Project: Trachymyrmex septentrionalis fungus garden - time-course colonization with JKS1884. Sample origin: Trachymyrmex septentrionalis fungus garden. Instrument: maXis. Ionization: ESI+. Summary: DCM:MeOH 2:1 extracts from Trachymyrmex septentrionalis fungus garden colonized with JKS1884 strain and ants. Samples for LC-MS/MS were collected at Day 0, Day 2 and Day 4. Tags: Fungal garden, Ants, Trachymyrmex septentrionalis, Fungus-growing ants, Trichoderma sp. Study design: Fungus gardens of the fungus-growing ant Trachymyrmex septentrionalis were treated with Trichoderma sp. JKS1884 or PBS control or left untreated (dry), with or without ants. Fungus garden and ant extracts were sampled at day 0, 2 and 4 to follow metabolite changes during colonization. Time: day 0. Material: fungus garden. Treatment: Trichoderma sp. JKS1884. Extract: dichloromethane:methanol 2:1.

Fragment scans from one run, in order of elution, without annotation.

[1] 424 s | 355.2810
[99.066]=3
[114.988]=2
[117.077]=2
[128.109]=3
[135.085]=2
[147.092]=4
[149.138]=2
[167.109]=3
[177.136]=3
[184.088]=3
[191.060]=3
[196.181]=2
[211.131]=3
[211.192]=3
[213.110]=3
[237.128]=3
[268.298]=2
[298.345]=3
[313.287]=3
[338.388]=4
[339.383]=2
[353.097]=2
[355.281]=100

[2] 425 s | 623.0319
[125.993]=4
[204.973]=4
[287.946]=4
[289.943]=7
[290.929]=4
[291.937]=4
[331.954]=11
[351.959]=9
[353.956]=5
[393.970]=27
[395.965]=4
[413.976]=15
[415.971]=15
[455.987]=20
[457.983]=7
[475.994]=28
[477.989]=41
[478.986]=5
[540.005]=94
[541.008]=12
[558.015]=32
[559.018]=5
[623.032]=100

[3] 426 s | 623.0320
[204.974]=4
[269.937]=4
[287.946]=5
[289.943]=6
[329.958]=4
[331.954]=10
[333.950]=4
[351.958]=11
[352.944]=4
[353.954]=5
[373.962]=4
[393.970]=25
[395.968]=6
[413.976]=14
[415.972]=14
[455.987]=18
[457.981]=5
[475.992]=24
[477.988]=41
[478.988]=5
[540.006]=99
[541.008]=14
[558.018]=32
[559.021]=4
[623.033]=100

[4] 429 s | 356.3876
[100.116]=5
[125.001]=2
[184.072]=2
[296.330]=31
[297.334]=12
[338.378]=100
[339.378]=18
[354.370]=8
[354.404]=10
[356.387]=14

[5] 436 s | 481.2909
[131.087]=2
[225.047]=3
[305.084]=2
[355.223]=74
[356.226]=10
[357.234]=2
[373.235]=5
[481.290]=100

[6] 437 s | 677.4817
[109.108]=6
[133.100]=6
[146.106]=4
[172.028]=4
[173.122]=4
[185.067]=4
[190.122]=4
[191.052]=4
[195.100]=6
[208.990]=5
[222.119]=4
[227.107]=6
[247.150]=5
[257.920]=4
[275.122]=4
[283.174]=4
[288.116]=5
[293.216]=4
[297.221]=5
[313.281]=5
[321.186]=4
[337.263]=5
[344.082]=5
[344.165]=5
[380.275]=4
[391.206]=4
[429.341]=5
[465.333]=4
[481.296]=5
[545.176]=5
[551.225]=5
[587.366]=4
[675.445]=7
[677.486]=100

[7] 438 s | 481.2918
[355.223]=65
[356.227]=14
[357.235]=2
[373.232]=3
[481.291]=100

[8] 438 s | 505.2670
[95.079]=5
[105.078]=3
[106.077]=4
[107.094]=3
[109.061]=3
[121.082]=3
[121.106]=3
[124.115]=10
[136.054]=100
[137.058]=5
[138.048]=15
[138.090]=4
[139.049]=3
[139.138]=3
[149.136]=4
[161.092]=3
[162.075]=3
[165.125]=3
[170.112]=4
[173.095]=6
[189.090]=3
[191.108]=5
[205.130]=4
[217.156]=3
[227.154]=3
[256.302]=3
[260.186]=3
[277.221]=3
[315.227]=5
[369.186]=3
[378.235]=3
[432.307]=3
[465.294]=3
[502.376]=13
[503.370]=4
[505.269]=5

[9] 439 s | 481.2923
[113.100]=1
[229.169]=2
[275.267]=2
[355.223]=73
[356.224]=17
[357.238]=2
[373.232]=5
[481.289]=100

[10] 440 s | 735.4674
[184.072]=100
[185.077]=14
[207.096]=7
[221.122]=6
[223.129]=8
[263.124]=9
[277.146]=6
[303.157]=12
[317.206]=10
[333.202]=16
[335.220]=13
[373.229]=7
[375.178]=7
[389.224]=10
[391.233]=9
[423.232]=6
[433.252]=6
[461.260]=6
[463.260]=12
[475.260]=8
[485.281]=8
[487.264]=47
[488.264]=15
[501.277]=18
[502.273]=6
[517.338]=6
[557.339]=10
[559.285]=7
[573.384]=8
[575.346]=19
[576.358]=8
[589.366]=6
[613.366]=12
[647.371]=39
[648.370]=10
[701.454]=5

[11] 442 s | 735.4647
[184.074]=100
[185.078]=6
[195.099]=7
[207.103]=8
[221.114]=9
[223.131]=7
[263.126]=14
[303.154]=6
[311.146]=6
[317.207]=6
[333.200]=8
[335.147]=9
[335.216]=15
[349.161]=7
[373.230]=6
[391.244]=8
[405.219]=6
[407.238]=16
[423.230]=13
[435.233]=13
[447.228]=11
[461.260]=7
[463.268]=10
[485.289]=7
[487.265]=17
[488.266]=6
[501.280]=10
[517.354]=10
[557.339]=10
[575.352]=18
[576.359]=8
[590.547]=6
[607.342]=6
[613.364]=6
[647.375]=18
[648.380]=7

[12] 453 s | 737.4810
[153.055]=10
[184.073]=100
[185.076]=12
[195.104]=11
[203.102]=8
[211.058]=16
[223.129]=16
[239.126]=7
[253.107]=7
[254.105]=7
[263.126]=10
[279.116]=12
[293.140]=8
[295.150]=7
[311.142]=9
[333.205]=9
[335.143]=14
[367.209]=7
[391.203]=8
[405.258]=15
[407.235]=17
[423.234]=21
[435.235]=10
[465.248]=7
[501.258]=7
[517.343]=13
[519.254]=9
[559.362]=12
[573.367]=11
[575.371]=9
[577.371]=18
[578.387]=8
[591.379]=9
[603.382]=7
[607.344]=11
[737.475]=40

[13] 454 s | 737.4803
[162.100]=9
[184.074]=100
[185.080]=9
[207.101]=16
[209.115]=9
[211.058]=27
[223.131]=28
[239.122]=11
[253.105]=11
[263.125]=39
[277.141]=10
[293.136]=14
[319.227]=11
[322.141]=21
[323.144]=10
[335.146]=22
[337.229]=10
[349.166]=16
[363.184]=10
[389.232]=12
[405.222]=16
[405.260]=15
[407.243]=28
[423.234]=23
[435.233]=15
[447.236]=18
[449.242]=12
[461.253]=11
[557.377]=9
[559.361]=17
[573.338]=14
[577.373]=36
[578.378]=13
[607.347]=17
[649.389]=9
[737.478]=41

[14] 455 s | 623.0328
[269.938]=4
[287.946]=6
[289.943]=8
[290.929]=4
[291.936]=4
[309.952]=4
[311.948]=4
[329.960]=4
[331.953]=13
[333.949]=4
[351.960]=8
[353.954]=6
[393.971]=21
[395.969]=4
[413.975]=14
[415.972]=13
[455.988]=21
[457.980]=6
[475.993]=24
[477.989]=40
[478.983]=4
[540.006]=100
[541.007]=13
[558.017]=34
[559.023]=5
[623.033]=95

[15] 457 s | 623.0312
[269.937]=5
[287.949]=3
[289.945]=7
[290.930]=5
[291.937]=4
[329.958]=4
[331.952]=12
[333.952]=4
[349.962]=3
[351.960]=10
[352.946]=4
[353.953]=5
[373.963]=6
[393.969]=25
[395.964]=4
[411.981]=4
[413.975]=17
[415.971]=17
[455.986]=26
[457.979]=8
[475.993]=25
[477.988]=43
[478.986]=4
[540.005]=100
[541.008]=13
[558.017]=36
[559.019]=5
[623.032]=90

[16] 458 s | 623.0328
[204.975]=3
[245.934]=4
[269.936]=3
[287.946]=4
[289.942]=8
[290.926]=5
[291.938]=4
[329.956]=3
[331.953]=12
[333.950]=4
[351.959]=10
[353.955]=6
[373.965]=5
[391.975]=4
[393.970]=24
[395.965]=5
[413.975]=16
[415.972]=14
[455.986]=20
[457.983]=5
[475.992]=22
[477.987]=44
[478.987]=5
[494.003]=3
[540.005]=100
[541.007]=14
[558.016]=37
[559.020]=4
[623.032]=96

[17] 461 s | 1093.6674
[429.221]=4
[443.238]=4
[571.327]=4
[573.330]=4
[589.334]=5
[613.336]=8
[615.346]=5
[627.349]=6
[641.363]=5
[643.347]=6
[739.437]=5
[753.455]=6
[754.458]=5
[755.439]=4
[769.453]=4
[771.468]=5
[773.444]=12
[787.457]=8
[788.460]=6
[845.466]=5
[899.556]=4
[900.544]=5
[913.573]=4
[915.545]=4
[931.569]=9
[932.574]=5
[933.556]=29
[934.559]=15
[935.559]=5
[947.570]=8
[948.589]=5
[1005.578]=6
[1006.575]=4
[1059.660]=9
[1091.657]=4
[1093.668]=100

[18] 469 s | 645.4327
[109.104]=4
[131.087]=4
[141.090]=7
[145.101]=4
[149.137]=5
[165.083]=4
[173.133]=4
[178.087]=4
[191.147]=4
[193.079]=5
[195.096]=8
[203.100]=6
[207.099]=100
[208.103]=11
[219.112]=5
[221.116]=20
[223.085]=5
[223.128]=4
[227.124]=5
[233.118]=4
[263.124]=5
[277.106]=30
[278.102]=5
[279.121]=4
[279.231]=8
[280.123]=9
[317.202]=8
[331.194]=13
[333.203]=32
[334.208]=9
[335.156]=4
[335.212]=4
[367.211]=10
[368.218]=7
[515.294]=7
[601.593]=4

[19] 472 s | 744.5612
[103.060]=4
[104.110]=6
[109.103]=4
[121.100]=4
[131.087]=7
[135.120]=5
[149.135]=8
[151.149]=5
[153.127]=5
[155.145]=6
[184.074]=100
[185.079]=9
[237.218]=6
[245.224]=8
[247.240]=9
[254.243]=6
[257.223]=14
[265.251]=7
[267.261]=5
[272.257]=38
[274.253]=16
[275.237]=30
[276.236]=11
[280.262]=8
[292.262]=31
[293.261]=7
[308.297]=4
[310.263]=5
[324.305]=4
[546.483]=8
[547.485]=6
[603.531]=17
[604.546]=5
[605.501]=4
[605.549]=27
[606.556]=10

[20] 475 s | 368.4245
[121.104]=2
[124.998]=2
[133.085]=2
[143.018]=1
[179.138]=2
[184.076]=10
[200.239]=15
[201.240]=3
[206.173]=2
[206.198]=2
[208.204]=2
[209.210]=2
[212.239]=2
[234.231]=4
[238.108]=1
[313.362]=2
[324.322]=2
[349.167]=2
[366.404]=2
[368.424]=100

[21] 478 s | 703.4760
[184.074]=14
[207.138]=9
[209.115]=23
[211.057]=15
[223.132]=14
[247.132]=26
[279.159]=10
[281.133]=11
[303.155]=22
[304.158]=11
[317.209]=19
[335.179]=9
[335.217]=32
[351.176]=19
[373.226]=11
[391.248]=32
[443.277]=8
[445.250]=12
[446.260]=10
[457.292]=13
[463.262]=25
[475.267]=11
[485.282]=18
[486.291]=26
[487.297]=9
[502.366]=13
[503.294]=29
[504.297]=9
[515.296]=10
[527.297]=100
[528.298]=19
[529.313]=10
[597.378]=36
[598.384]=19
[615.387]=83
[616.388]=31

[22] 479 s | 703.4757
[139.038]=18
[153.053]=14
[184.075]=20
[209.114]=39
[211.059]=35
[223.132]=37
[247.132]=45
[267.121]=21
[279.152]=14
[303.156]=46
[304.162]=14
[311.143]=14
[317.208]=23
[319.152]=18
[335.217]=61
[351.176]=27
[362.168]=22
[375.177]=22
[391.244]=46
[403.242]=22
[417.257]=15
[445.253]=30
[446.261]=14
[463.267]=81
[464.265]=23
[475.266]=35
[486.291]=20
[502.359]=24
[503.293]=20
[515.296]=14
[527.299]=82
[528.294]=23
[597.376]=71
[598.385]=37
[615.388]=100
[616.392]=47

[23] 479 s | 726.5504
[127.149]=4
[131.089]=4
[133.100]=4
[145.102]=19
[147.117]=4
[149.132]=6
[161.131]=6
[165.165]=4
[173.131]=5
[184.074]=30
[189.166]=4
[193.195]=6
[231.210]=7
[245.227]=14
[247.245]=4
[253.291]=5
[257.228]=32
[258.226]=4
[263.245]=5
[272.255]=9
[274.253]=51
[275.236]=27
[276.241]=5
[290.245]=4
[292.261]=19
[306.280]=11
[314.267]=6
[321.281]=4
[337.277]=30
[339.289]=10
[392.299]=5
[528.476]=11
[529.470]=6
[546.488]=6
[589.484]=4
[589.555]=100

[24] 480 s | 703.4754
[139.037]=15
[184.074]=41
[207.098]=35
[211.058]=34
[223.129]=30
[247.128]=25
[263.127]=20
[267.119]=21
[295.149]=25
[303.160]=31
[311.147]=24
[317.203]=15
[323.143]=27
[335.216]=24
[362.173]=19
[375.176]=15
[391.205]=21
[391.242]=16
[433.254]=31
[445.258]=27
[446.264]=24
[463.268]=100
[475.267]=28
[487.266]=99
[488.271]=30
[502.360]=33
[527.295]=31
[528.299]=17
[557.348]=20
[575.357]=37
[576.356]=17
[597.379]=53
[598.379]=17
[615.386]=74
[616.390]=28
[703.475]=15

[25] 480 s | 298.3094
[97.067]=3
[102.096]=5
[107.090]=3
[109.086]=3
[116.111]=4
[117.048]=4
[121.105]=3
[149.136]=4
[177.079]=3
[183.148]=4
[188.168]=3
[216.119]=3
[254.294]=5
[256.259]=3
[280.260]=3
[282.272]=3
[296.292]=7
[298.309]=100

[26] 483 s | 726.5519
[105.074]=6
[119.089]=5
[123.120]=4
[127.150]=4
[133.099]=5
[137.133]=5
[145.103]=3
[149.130]=3
[159.115]=6
[163.152]=5
[169.195]=4
[173.024]=4
[184.074]=37
[231.213]=3
[245.223]=4
[253.293]=4
[257.224]=12
[258.234]=3
[263.237]=5
[272.258]=5
[274.255]=7
[275.236]=8
[290.250]=5
[292.263]=5
[306.281]=22
[307.298]=8
[309.320]=4
[321.275]=11
[337.274]=28
[339.283]=4
[352.271]=4
[392.296]=9
[546.497]=6
[587.546]=7
[588.553]=4
[589.555]=100

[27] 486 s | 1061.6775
[181.048]=12
[333.204]=27
[389.223]=11
[419.241]=12
[445.257]=13
[517.335]=14
[531.326]=12
[533.338]=11
[573.339]=11
[587.361]=11
[605.363]=11
[617.360]=10
[627.368]=11
[629.366]=19
[643.387]=13
[683.453]=12
[697.460]=12
[699.440]=12
[717.458]=11
[729.453]=10
[743.457]=14
[755.469]=13
[801.478]=10
[813.483]=16
[827.487]=11
[843.562]=17
[885.505]=14
[901.567]=12
[923.583]=10
[939.583]=17
[973.590]=90
[974.600]=46
[975.604]=17
[1043.679]=12
[1059.664]=13
[1061.676]=100

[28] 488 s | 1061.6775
[333.202]=21
[335.220]=9
[419.234]=9
[531.326]=9
[571.358]=11
[587.356]=12
[599.366]=8
[611.352]=11
[617.361]=10
[629.364]=18
[631.378]=8
[643.383]=9
[653.356]=8
[683.467]=8
[699.437]=12
[731.468]=9
[741.454]=10
[749.449]=10
[755.464]=12
[771.469]=9
[795.469]=11
[801.472]=8
[811.577]=9
[813.481]=16
[814.476]=11
[827.495]=11
[843.554]=12
[867.562]=9
[883.568]=8
[885.505]=13
[901.572]=15
[955.579]=9
[973.591]=84
[974.593]=49
[975.602]=12
[1061.678]=100

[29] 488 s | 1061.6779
[333.200]=12
[335.217]=9
[349.202]=9
[389.229]=8
[515.335]=11
[557.347]=9
[571.358]=10
[587.353]=10
[601.370]=9
[615.355]=10
[627.358]=8
[629.364]=15
[643.387]=9
[645.387]=8
[683.458]=10
[715.429]=13
[725.456]=10
[729.453]=11
[731.465]=10
[741.447]=9
[755.468]=14
[756.473]=9
[795.473]=10
[801.481]=9
[813.479]=20
[814.482]=9
[827.493]=12
[843.562]=11
[867.551]=10
[883.562]=8
[901.555]=12
[955.556]=9
[973.582]=63
[974.590]=37
[975.588]=14
[1061.678]=100

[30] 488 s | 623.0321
[125.993]=4
[269.937]=4
[287.949]=4
[289.944]=5
[290.926]=4
[309.951]=4
[329.956]=4
[331.953]=9
[333.947]=4
[351.961]=9
[353.955]=4
[393.970]=22
[395.966]=4
[413.978]=13
[415.971]=13
[455.986]=17
[457.983]=6
[475.993]=20
[477.990]=37
[478.983]=4
[494.006]=4
[540.006]=100
[541.009]=13
[558.016]=31
[559.017]=4
[623.032]=94
